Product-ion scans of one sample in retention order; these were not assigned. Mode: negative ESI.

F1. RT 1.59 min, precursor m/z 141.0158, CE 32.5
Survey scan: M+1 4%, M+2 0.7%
59.012 100

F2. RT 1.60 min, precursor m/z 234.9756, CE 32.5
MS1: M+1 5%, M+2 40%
59.012 100
148.938 4
207.952 5

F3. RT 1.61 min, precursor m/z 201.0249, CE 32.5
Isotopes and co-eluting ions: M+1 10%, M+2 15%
59.012 100
157.035 7
159.014 4
201.025 14

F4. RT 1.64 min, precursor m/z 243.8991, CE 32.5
61.987 100
110.131 3
115.919 7
134.861 3
150.850 3
197.906 36
243.899 17

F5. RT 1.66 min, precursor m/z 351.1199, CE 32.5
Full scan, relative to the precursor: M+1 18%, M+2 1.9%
92.098 6
147.125 6
183.004 69
351.119 100

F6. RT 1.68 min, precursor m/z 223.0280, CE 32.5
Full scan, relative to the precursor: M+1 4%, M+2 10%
59.012 5
61.987 3
66.910 3
74.989 4
92.099 3
97.882 3
188.944 3
223.028 100

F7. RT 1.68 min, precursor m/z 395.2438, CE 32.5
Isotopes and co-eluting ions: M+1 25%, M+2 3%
59.012 100
87.044 4
135.065 14
147.065 4
177.076 10
277.181 25
395.243 33

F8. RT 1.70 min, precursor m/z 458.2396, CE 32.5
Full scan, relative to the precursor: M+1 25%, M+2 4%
61.987 100

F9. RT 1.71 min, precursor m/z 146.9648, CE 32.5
61.987 100

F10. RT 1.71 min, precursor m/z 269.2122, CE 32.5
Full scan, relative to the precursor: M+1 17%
92.103 5
269.212 100

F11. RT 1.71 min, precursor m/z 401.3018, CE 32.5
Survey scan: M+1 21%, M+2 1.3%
59.012 100
92.103 16
102.055 86
106.937 12
340.040 13
349.256 13
357.138 15

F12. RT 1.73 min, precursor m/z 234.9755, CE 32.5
59.012 100
148.938 4
207.952 7

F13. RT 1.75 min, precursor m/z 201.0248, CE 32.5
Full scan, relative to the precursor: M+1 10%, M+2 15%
59.012 100
99.925 5
157.035 7
159.014 4
201.025 16

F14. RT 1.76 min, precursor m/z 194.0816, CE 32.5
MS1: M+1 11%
57.941 1
164.936 1
179.058 1
194.081 100

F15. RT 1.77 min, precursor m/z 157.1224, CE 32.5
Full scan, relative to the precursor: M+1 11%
57.033 3
59.012 19
80.024 2
81.912 2
97.064 4
98.938 3
113.096 6
113.104 2
113.925 16
114.933 3
139.076 4
157.122 100

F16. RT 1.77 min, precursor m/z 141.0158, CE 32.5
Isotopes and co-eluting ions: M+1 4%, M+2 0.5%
59.012 100

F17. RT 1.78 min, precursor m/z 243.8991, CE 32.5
61.987 100
92.101 3
115.919 5
197.906 27
243.898 16

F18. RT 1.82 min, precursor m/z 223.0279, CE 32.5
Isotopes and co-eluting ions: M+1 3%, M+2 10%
61.987 9
74.989 8
84.918 4
85.052 4
166.910 4
223.028 100

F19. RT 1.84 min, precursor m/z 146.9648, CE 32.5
61.987 100

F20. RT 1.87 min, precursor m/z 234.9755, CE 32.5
59.012 100
148.938 4
207.952 7

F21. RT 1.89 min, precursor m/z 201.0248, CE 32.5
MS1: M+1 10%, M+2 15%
59.012 100
99.924 5
157.035 9
159.014 4
201.025 17

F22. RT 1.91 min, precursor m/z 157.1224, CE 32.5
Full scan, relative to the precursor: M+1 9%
57.033 3
59.012 18
98.938 2
113.096 6
113.925 20
139.075 3
157.122 100

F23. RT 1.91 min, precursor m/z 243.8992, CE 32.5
61.987 100
115.919 4
197.906 29
243.899 13

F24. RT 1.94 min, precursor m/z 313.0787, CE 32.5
74.989 14
91.021 100
92.099 8
95.906 6
97.085 5
183.009 5
198.982 6
199.195 6

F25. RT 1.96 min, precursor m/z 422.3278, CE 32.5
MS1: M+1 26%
59.012 100
319.386 3

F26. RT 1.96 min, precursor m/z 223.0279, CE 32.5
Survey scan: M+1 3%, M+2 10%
50.006 4
61.987 5
65.921 4
74.989 7
101.036 4
223.028 100

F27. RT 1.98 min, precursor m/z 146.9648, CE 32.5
61.987 100

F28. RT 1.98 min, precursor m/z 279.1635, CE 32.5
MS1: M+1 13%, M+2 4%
50.611 5
56.325 4
58.877 5
61.759 5
65.538 5
83.660 5
85.715 5
96.959 60
132.726 6
279.164 100

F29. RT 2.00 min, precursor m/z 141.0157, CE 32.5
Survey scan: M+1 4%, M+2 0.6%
59.012 100

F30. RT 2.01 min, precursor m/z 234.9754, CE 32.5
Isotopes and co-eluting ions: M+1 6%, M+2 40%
59.012 100
148.938 3
207.952 7

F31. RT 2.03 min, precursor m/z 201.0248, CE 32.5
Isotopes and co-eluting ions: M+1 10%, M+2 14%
59.012 100
99.924 7
157.035 11
201.025 17

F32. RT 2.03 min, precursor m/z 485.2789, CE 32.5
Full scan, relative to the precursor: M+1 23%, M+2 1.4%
61.965 6
96.959 30
130.086 8
419.739 7
485.279 100

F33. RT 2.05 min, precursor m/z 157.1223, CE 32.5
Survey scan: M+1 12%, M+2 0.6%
59.012 18
98.938 8
113.059 2
113.096 6
113.925 19
114.933 3
139.075 4
157.122 100

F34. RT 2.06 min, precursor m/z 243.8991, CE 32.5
61.987 100
115.919 5
197.906 31
243.899 12

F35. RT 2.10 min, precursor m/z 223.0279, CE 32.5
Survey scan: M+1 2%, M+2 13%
59.969 3
61.987 8
72.001 4
92.102 5
223.028 100

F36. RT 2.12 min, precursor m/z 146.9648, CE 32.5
61.987 100

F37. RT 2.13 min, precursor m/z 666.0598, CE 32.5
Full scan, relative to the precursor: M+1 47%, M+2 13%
74.005 3
74.009 5
79.873 2
110.921 2
127.931 2
249.055 3
454.994 3
636.053 3
652.059 6
666.060 100

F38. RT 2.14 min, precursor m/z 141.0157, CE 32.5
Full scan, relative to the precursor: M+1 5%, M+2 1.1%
59.012 100

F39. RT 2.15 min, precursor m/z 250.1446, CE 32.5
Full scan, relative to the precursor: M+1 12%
59.848 2
59.851 2
61.987 4
105.478 2
250.145 100

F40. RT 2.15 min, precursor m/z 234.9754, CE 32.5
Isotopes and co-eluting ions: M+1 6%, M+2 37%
59.012 100
148.938 4
207.952 7

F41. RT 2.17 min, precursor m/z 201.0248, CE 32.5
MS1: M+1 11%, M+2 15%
59.012 100
99.924 4
157.035 8
201.025 15

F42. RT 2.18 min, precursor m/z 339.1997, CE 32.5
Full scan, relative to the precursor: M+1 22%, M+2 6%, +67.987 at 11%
59.012 4
183.011 5
197.027 9
221.118 11
303.752 5
339.200 100

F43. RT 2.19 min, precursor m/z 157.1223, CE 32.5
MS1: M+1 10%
57.033 4
59.012 17
92.102 2
95.049 2
97.064 4
98.938 8
113.096 3
113.925 25
114.933 3
139.075 4
157.122 100

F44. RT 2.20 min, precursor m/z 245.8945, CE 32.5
61.987 100
126.995 4
199.900 23
245.895 11

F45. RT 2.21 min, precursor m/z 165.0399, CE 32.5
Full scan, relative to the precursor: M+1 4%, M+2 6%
74.989 6
91.021 4
149.008 100
165.040 17

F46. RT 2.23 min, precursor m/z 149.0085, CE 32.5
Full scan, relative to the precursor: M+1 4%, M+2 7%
59.012 9
61.987 13
63.991 9
65.013 18
74.989 12
91.029 11
92.101 22
92.999 9
149.008 100

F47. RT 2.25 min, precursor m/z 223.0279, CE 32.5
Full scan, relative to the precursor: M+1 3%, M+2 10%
59.012 4
61.987 6
64.919 4
67.010 4
69.017 4
72.975 4
74.989 5
176.188 4
223.028 100

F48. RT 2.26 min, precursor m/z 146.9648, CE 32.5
61.987 100

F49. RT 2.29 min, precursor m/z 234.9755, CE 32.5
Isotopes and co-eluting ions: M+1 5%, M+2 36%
59.012 100
92.099 3
148.938 3
207.951 7

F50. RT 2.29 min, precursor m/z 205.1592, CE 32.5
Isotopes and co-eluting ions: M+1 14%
205.159 100

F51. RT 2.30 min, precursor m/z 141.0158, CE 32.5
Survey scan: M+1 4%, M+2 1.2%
59.012 100

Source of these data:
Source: Homo sapiens
Instrument: Thermo Q Exactive Orbitrap
Study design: Human CD34+ derived erythroid cells were CRISPR edited to delete GLUT1 (SLC2A1) or given a non-targeting guide, then differentiated into reticulocytes. Metabolomics and lipidomics were run to find metabolic changes from GLUT1 absence.
Material: cultured CD34+-derived reticulocytes
Extract: MeOH:MeCN:H2O (5:3:2)
Method: lipidomics, negative mode
Data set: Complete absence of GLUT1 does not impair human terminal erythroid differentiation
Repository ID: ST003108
